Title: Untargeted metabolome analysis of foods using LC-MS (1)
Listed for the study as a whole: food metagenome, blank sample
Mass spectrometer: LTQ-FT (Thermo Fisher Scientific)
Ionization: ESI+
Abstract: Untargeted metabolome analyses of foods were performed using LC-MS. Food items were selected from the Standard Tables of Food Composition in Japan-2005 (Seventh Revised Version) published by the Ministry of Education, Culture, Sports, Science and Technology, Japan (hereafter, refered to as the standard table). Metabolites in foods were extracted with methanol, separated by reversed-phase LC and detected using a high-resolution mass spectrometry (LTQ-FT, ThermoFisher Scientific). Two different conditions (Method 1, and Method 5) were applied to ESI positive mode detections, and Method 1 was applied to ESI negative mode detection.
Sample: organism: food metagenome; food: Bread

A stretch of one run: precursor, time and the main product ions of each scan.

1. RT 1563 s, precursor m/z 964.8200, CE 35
#m/z	height
519.854	100

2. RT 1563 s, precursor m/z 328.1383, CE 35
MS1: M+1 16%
#m/z	height
239.127	2
250.866	4
252.845	5
311.132	100

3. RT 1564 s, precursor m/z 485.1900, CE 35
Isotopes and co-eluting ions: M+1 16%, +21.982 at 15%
#m/z	height
160.993	5
221.768	10
243.098	100
278.106	4
322.953	6
329.213	21
339.342	30
347.169	25
369.181	19
394.796	19
401.765	49
422.421	16
424.661	10
450.766	6
454.731	9
467.383	28

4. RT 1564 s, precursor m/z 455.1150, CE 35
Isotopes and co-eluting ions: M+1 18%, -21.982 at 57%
#m/z	height
275.141	15
293.128	100
294.201	6
329.190	21
335.203	3
396.265	3
427.136	2
437.232	5
437.844	7
442.773	2

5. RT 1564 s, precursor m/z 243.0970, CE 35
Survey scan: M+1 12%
#m/z	height
116.975	3
126.930	19
127.998	44
129.037	5
143.844	5
169.970	6
184.163	4
185.109	7
196.237	9
198.018	21
202.185	5
208.165	20
216.133	6
220.951	4
226.019	100
235.165	11

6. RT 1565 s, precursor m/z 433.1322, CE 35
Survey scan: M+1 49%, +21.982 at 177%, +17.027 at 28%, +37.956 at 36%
#m/z	height
129.083	42
178.984	16
242.934	15
270.117	18
271.041	65
288.780	66
307.187	43
335.321	48
343.198	38
351.738	35
370.041	8
390.984	22
396.932	42
415.244	73
420.743	100

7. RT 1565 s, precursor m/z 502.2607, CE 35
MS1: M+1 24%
#m/z	height
261.208	21
262.006	27
300.130	33
311.997	27
328.237	35
329.218	21
356.133	86
357.286	78
375.443	51
405.011	20
450.219	25
471.214	41
475.399	18
482.879	21
485.377	100
486.242	55
493.459	36
494.126	38

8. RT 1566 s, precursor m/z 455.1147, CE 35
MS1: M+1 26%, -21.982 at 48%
#m/z	height
275.079	11
293.182	100
294.107	5
329.212	17
335.188	3
427.065	2
432.394	3
436.121	3
437.205	3

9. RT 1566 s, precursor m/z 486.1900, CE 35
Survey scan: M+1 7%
#m/z	height
191.956	40
243.210	78
244.090	100
244.986	23
253.112	26
275.234	30
287.906	26
301.066	36
320.373	31
325.945	51
347.290	71
360.238	34
443.351	76
444.887	48
450.981	42
467.650	67
468.344	47
476.214	86

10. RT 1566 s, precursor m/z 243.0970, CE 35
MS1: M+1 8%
#m/z	height
103.095	8
117.058	21
118.000	19
120.158	8
126.879	71
128.088	95
154.084	7
169.940	7
197.127	3
197.971	5
202.104	16
203.057	18
208.044	16
216.107	4
216.993	9
226.118	100
227.191	10
229.200	8

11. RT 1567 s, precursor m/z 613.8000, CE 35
#m/z	height
228.205	19
272.170	17
278.750	19
552.840	33
570.360	56
596.176	100

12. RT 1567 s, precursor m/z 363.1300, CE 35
#m/z	height
225.055	8
234.248	3
245.173	3
246.250	2
263.182	100
264.167	10
282.336	3
289.009	5
291.021	2
342.663	3
345.146	28
346.994	3

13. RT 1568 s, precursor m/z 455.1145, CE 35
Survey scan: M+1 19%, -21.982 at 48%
#m/z	height
275.113	11
293.093	100
294.126	3
329.187	14
427.223	4
437.354	3

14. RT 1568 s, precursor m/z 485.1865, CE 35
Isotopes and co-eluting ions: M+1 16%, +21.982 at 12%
#m/z	height
242.765	85
243.934	42
306.310	11
342.009	24
346.981	13
362.419	11
370.181	16
404.135	12
407.188	15
428.200	23
442.336	35
443.506	16
457.342	11
462.991	45
468.193	100
469.734	17
476.788	67
478.420	23

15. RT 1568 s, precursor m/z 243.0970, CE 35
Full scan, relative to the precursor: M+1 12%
#m/z	height
81.913	32
98.115	17
117.094	30
127.006	16
128.021	63
131.933	19
147.103	29
195.908	64
196.911	21
197.998	31
199.885	30
200.923	6
208.011	71
226.112	100

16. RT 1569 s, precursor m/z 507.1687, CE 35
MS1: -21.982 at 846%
#m/z	height
265.173	100
282.863	7
323.039	10
390.980	13
399.404	8
401.035	7
461.969	19
463.313	12
465.990	14
470.887	8
474.128	7
478.031	7
484.749	7
486.205	21
489.013	72
490.390	8
494.760	7
498.327	8

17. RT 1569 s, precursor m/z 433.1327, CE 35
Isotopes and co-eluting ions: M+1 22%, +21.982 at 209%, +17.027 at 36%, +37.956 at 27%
#m/z	height
127.061	18
201.083	37
271.001	93
272.179	14
289.077	46
316.880	19
349.354	49
355.675	22
373.355	47
376.057	58
380.746	23
386.960	17
388.363	30
397.874	21
414.738	100
415.353	70
421.429	55
425.203	24

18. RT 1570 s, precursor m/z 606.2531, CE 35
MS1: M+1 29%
#m/z	height
245.861	2
361.133	7
374.182	37
445.224	3
455.298	2
456.269	5
473.211	100
571.493	3
573.775	2
588.358	4
589.271	4

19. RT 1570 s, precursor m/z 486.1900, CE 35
#m/z	height
237.148	16
243.033	32
244.308	10
271.260	9
279.852	32
327.728	10
347.406	28
372.343	14
396.047	11
404.227	19
406.501	14
423.019	37
425.169	54
437.232	9
440.039	8
442.272	48
468.233	91
477.883	100

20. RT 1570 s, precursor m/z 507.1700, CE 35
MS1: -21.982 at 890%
#m/z	height
261.108	10
264.291	13
265.022	100
323.029	16
323.798	11
351.293	11
370.874	13
395.076	15
453.366	23
460.838	28
470.446	9
475.540	13
478.980	9
483.732	14
488.396	23
489.259	48
497.435	24
499.171	18

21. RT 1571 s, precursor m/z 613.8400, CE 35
#m/z	height
208.988	10
371.194	41
450.144	61
498.761	20
499.387	63
504.284	38
515.064	93
528.731	24
540.667	38
569.221	25
571.656	33
576.925	11
577.967	33
584.193	29
598.658	63
600.640	100

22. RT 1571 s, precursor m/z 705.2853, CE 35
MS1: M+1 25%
#m/z	height
294.227	10
303.051	21
312.872	14
360.182	18
444.464	37
482.424	16
483.362	28
495.101	10
501.019	13
507.384	53
540.517	24
571.273	16
574.232	21
579.164	13
608.386	12
614.652	16
636.148	23
687.534	100

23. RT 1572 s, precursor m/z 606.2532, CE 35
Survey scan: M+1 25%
#m/z	height
305.164	2
356.229	2
361.216	8
374.134	37
445.275	7
456.203	8
473.274	100
570.564	7
588.440	3
589.264	9
593.933	6

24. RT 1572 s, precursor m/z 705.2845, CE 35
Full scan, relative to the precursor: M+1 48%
#m/z	height
368.407	17
393.176	15
426.264	20
444.228	18
450.251	15
453.505	11
483.421	11
489.344	32
501.313	14
507.288	43
522.297	10
540.335	17
600.156	18
651.287	13
661.347	9
669.446	22
687.437	100
691.595	9

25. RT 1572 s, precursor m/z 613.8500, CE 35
#m/z	height
301.131	20
380.002	64
411.293	33
416.335	11
488.390	29
492.779	41
497.023	47
499.153	36
516.100	21
521.399	11
548.868	25
550.018	41
557.523	25
559.286	31
565.168	13
567.141	100
578.470	68
595.417	58

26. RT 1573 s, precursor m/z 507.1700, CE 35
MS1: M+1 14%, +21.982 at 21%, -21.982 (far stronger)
#m/z	height
230.000	8
265.257	100
312.321	9
345.143	16
391.347	15
393.808	6
399.987	6
417.463	6
419.451	6
425.306	18
429.410	24
453.045	28
461.256	13
479.755	54
488.555	17
489.354	37
490.355	18
494.599	13

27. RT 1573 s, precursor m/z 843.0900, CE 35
#m/z	height
398.415	11
600.405	21
643.229	17
681.410	27
761.582	100
779.209	63

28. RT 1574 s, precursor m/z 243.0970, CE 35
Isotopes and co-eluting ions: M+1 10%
#m/z	height
81.007	6
98.900	11
116.981	18
127.059	100
225.113	28

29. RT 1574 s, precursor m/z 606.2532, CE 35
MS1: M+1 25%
#m/z	height
245.993	3
343.247	4
357.112	2
361.174	2
374.248	34
387.446	2
439.207	5
445.090	10
456.344	7
473.182	100
552.064	3
588.203	7
589.167	7

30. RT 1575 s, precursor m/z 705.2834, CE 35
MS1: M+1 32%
#m/z	height
368.288	13
407.311	9
426.267	18
444.240	26
483.455	35
507.215	30
522.415	15
540.399	40
558.257	11
576.556	14
590.627	14
600.235	25
608.388	24
618.178	14
643.351	16
668.894	23
669.501	16
687.318	100

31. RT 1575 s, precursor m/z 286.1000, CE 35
#m/z	height
153.938	100
268.244	4

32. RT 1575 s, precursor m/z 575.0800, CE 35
#m/z	height
332.862	5
395.190	4
454.006	2
484.994	6
511.991	3
530.594	2
539.038	100
551.455	2
557.384	2
565.254	3

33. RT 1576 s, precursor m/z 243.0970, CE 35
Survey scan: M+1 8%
#m/z	height
80.936	6
116.898	18
127.018	100
206.760	6
224.926	27

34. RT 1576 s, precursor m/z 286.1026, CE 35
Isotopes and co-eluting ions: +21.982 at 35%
#m/z	height
112.057	2
153.994	100
277.312	4

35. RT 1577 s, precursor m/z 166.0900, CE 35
#m/z	height
119.955	100
148.930	11

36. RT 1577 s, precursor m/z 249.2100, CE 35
#m/z	height
114.940	31
135.007	2
148.920	8
172.915	100
174.992	10
187.062	3
192.112	3
193.000	8
203.063	7
203.934	3
204.787	4
206.991	3
217.922	4
219.053	2
225.789	3
231.008	34
236.198	4
240.277	3

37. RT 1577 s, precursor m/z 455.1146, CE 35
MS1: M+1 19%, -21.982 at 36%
#m/z	height
275.049	6
276.133	4
293.094	100
294.107	24
329.094	10
330.242	2
438.296	2

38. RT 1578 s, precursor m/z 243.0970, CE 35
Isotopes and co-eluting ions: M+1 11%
#m/z	height
80.906	7
98.956	8
116.927	21
126.906	100
225.137	31

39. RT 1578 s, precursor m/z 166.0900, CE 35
#m/z	height
120.002	100
148.964	9

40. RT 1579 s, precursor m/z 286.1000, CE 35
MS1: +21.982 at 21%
#m/z	height
153.908	100
251.255	4
268.301	5
278.281	3
280.190	3

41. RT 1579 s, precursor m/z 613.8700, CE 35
#m/z	height
280.190	24
370.963	100
377.370	26
378.383	22
383.309	24
455.082	28
505.612	21
514.959	39
555.688	42
559.012	80
571.896	61
573.988	24
578.145	38
588.235	36
595.283	88
596.041	61
604.794	55
605.555	69

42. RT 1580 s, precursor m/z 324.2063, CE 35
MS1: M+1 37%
#m/z	height
212.086	2
268.153	100

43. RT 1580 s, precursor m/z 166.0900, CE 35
#m/z	height
119.947	100
148.875	9

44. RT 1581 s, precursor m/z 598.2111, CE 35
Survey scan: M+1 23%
#m/z	height
271.141	25
311.208	7
356.032	6
398.255	6
402.848	6
415.295	6
432.886	100
435.411	11
437.170	7
438.988	8
445.044	9
456.656	7
464.946	9
507.476	7
536.651	9
580.198	8
588.735	25
589.812	50

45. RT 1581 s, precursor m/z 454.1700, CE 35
#m/z	height
165.986	3
275.167	12
287.751	3
288.817	10
293.080	100
329.236	10
424.733	2
427.282	2
435.825	8
443.231	5
445.877	2

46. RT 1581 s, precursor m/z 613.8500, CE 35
#m/z	height
253.148	28
352.046	42
389.106	26
482.681	28
491.824	80
496.236	90
497.229	26
498.297	61
529.001	56
553.073	22
559.226	39
567.188	32
577.015	39
578.339	62
579.381	28
595.409	100
596.322	65
602.156	86

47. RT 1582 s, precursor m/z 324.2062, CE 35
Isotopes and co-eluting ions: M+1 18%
#m/z	height
212.149	2
268.126	100

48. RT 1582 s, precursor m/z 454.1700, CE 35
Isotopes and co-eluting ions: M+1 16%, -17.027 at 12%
#m/z	height
275.125	10
288.878	4
293.171	100
329.118	3
338.322	3
437.226	2
442.176	3

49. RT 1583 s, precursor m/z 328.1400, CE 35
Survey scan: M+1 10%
#m/z	height
310.160	100

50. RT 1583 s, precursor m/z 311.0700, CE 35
#m/z	height
148.985	19
184.997	100
195.102	3
224.904	3
227.854	4
231.090	3
237.145	3
243.011	4
251.058	11
253.106	4
265.101	5
268.815	3
269.996	7
275.113	5
281.064	3
281.873	5
292.139	23
293.178	50

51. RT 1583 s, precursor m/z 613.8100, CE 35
#m/z	height
387.672	40
410.326	23
421.979	10
441.427	37
467.320	21
497.154	24
523.616	9
524.363	16
541.469	16
553.950	29
560.784	51
587.470	22
594.943	100
596.107	27
597.662	18

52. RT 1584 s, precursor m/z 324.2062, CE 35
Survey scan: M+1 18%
#m/z	height
212.168	4
268.123	100

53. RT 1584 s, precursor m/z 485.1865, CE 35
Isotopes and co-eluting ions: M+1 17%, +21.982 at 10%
#m/z	height
265.174	9
271.088	6
364.343	16
379.257	34
395.144	15
410.324	12
430.366	8
431.335	13
438.461	16
442.471	6
449.059	13
455.156	16
461.902	19
464.269	13
467.132	100
468.721	7
473.173	24
476.719	42

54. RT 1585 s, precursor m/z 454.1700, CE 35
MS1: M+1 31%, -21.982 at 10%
#m/z	height
166.079	4
275.138	12
288.058	3
288.737	10
293.156	100
327.998	2
329.219	9
429.120	5
435.420	4
436.713	10
445.962	5

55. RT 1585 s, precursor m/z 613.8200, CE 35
#m/z	height
429.925	29
458.053	19
526.068	55
559.401	23
560.549	32
565.295	21
567.148	48
578.035	20
582.232	41
583.083	23
587.050	57
595.136	31
595.768	100
600.994	25
601.807	80
602.706	38
604.166	95
605.376	28

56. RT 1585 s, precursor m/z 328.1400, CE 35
#m/z	height
310.173	100

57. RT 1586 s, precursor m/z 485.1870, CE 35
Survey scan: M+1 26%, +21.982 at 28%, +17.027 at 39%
#m/z	height
165.903	9
242.794	73
287.205	14
323.174	11
329.103	11
354.388	15
368.402	12
369.073	10
416.513	10
425.093	58
441.805	16
449.259	27
464.903	9
466.815	100
467.773	59
473.685	51
476.186	11
478.805	9

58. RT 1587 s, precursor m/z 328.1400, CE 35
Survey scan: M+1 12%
#m/z	height
310.143	100

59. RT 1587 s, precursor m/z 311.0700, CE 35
#m/z	height
132.046	5
149.045	4
165.947	5
183.908	9
184.950	100
213.176	4
234.082	10
237.101	5
244.902	3
247.996	10
253.074	3
258.717	9
265.152	20
281.269	10
283.204	10
293.305	15
302.822	17
304.930	7

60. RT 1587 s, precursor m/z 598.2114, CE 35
#m/z	height
271.067	28
288.923	24
390.051	7
394.751	6
432.964	100
435.496	22
437.312	22
482.019	6
498.141	5
499.727	10
540.557	15
569.632	6
576.813	5
577.903	22
579.903	40
581.039	11
585.626	16
588.935	10

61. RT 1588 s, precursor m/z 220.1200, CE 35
#m/z	height
174.083	6
183.978	31
199.066	4
202.052	100

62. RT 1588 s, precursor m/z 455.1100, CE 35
#m/z	height
275.097	15
288.780	6
293.097	100
294.134	4
329.201	4
355.308	2
419.220	2
436.244	2
437.199	5

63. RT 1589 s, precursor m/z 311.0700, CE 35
#m/z	height
148.938	19
165.896	4
185.001	100
194.245	3
207.032	3
222.770	4
248.092	10
251.254	2
264.113	4
264.928	13
267.293	5
269.154	5
269.978	3
275.189	4
281.128	7
292.332	24
293.193	39
305.737	10

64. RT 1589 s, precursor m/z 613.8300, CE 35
#m/z	height
393.833	29
451.299	25
490.953	53
498.321	83
515.241	41
522.218	52
522.967	46
524.309	73
548.381	65
551.279	43
552.221	23
559.853	29
574.498	38
576.925	32
583.151	24
587.604	41
595.399	100
601.650	99

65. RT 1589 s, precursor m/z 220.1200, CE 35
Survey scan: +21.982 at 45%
#m/z	height
89.937	16
115.964	3
174.154	3
184.086	25
202.123	100

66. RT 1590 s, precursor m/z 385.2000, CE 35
#m/z	height
219.881	40
226.094	13
269.136	12
272.258	11
286.211	10
294.953	10
321.115	13
324.923	17
330.925	16
337.157	12
341.283	23
353.397	11
355.268	11
362.237	25
367.042	100
375.805	12
377.068	30
378.219	49

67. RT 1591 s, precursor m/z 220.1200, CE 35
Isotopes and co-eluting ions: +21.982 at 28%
#m/z	height
89.933	15
174.097	4
183.994	28
202.117	100

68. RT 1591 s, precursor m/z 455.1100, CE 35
#m/z	height
166.006	7
273.972	3
275.052	7
288.912	3
293.193	100
294.163	5
327.955	2
329.194	9
335.318	2
407.148	4
416.870	3
436.285	3
437.323	8
438.276	3
445.707	4

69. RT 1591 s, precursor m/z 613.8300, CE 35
#m/z	height
321.956	15
323.210	11
456.353	20
480.117	20
494.925	33
505.462	35
522.255	12
529.134	13
541.295	19
573.868	28
577.413	13
583.612	62
586.912	23
595.222	74
596.465	69
601.227	100
602.580	65
603.620	57

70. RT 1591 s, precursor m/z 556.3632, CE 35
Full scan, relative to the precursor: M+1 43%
#m/z	height
166.213	15
279.095	19
281.130	18
290.207	16
376.332	19
390.220	27
391.123	100
443.886	27
471.909	42
493.060	16
494.270	27
506.933	14
510.327	12
519.388	18
529.443	69
534.085	43
539.103	24
545.028	56

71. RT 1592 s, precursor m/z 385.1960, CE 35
#m/z	height
220.169	11
227.067	9
244.109	12
311.191	13
332.328	9
335.847	8
339.988	6
340.939	8
343.947	15
348.396	100
349.229	17
362.870	7
363.933	7
366.995	59
368.164	8
370.416	9
373.747	94
375.923	20

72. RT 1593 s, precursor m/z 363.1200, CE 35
#m/z	height
245.125	5
263.107	100
264.143	3
345.223	25

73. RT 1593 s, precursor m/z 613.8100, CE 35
#m/z	height
336.387	28
374.228	14
451.131	16
486.208	12
487.309	30
516.300	21
531.042	24
539.839	16
559.243	12
564.252	25
570.518	46
571.752	38
576.854	27
578.280	20
583.066	53
584.091	48
595.220	100
596.360	73

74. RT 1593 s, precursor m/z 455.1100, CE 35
#m/z	height
166.110	4
275.153	4
288.782	4
293.098	100
294.193	4
329.328	10
427.220	5
432.988	7
437.238	10
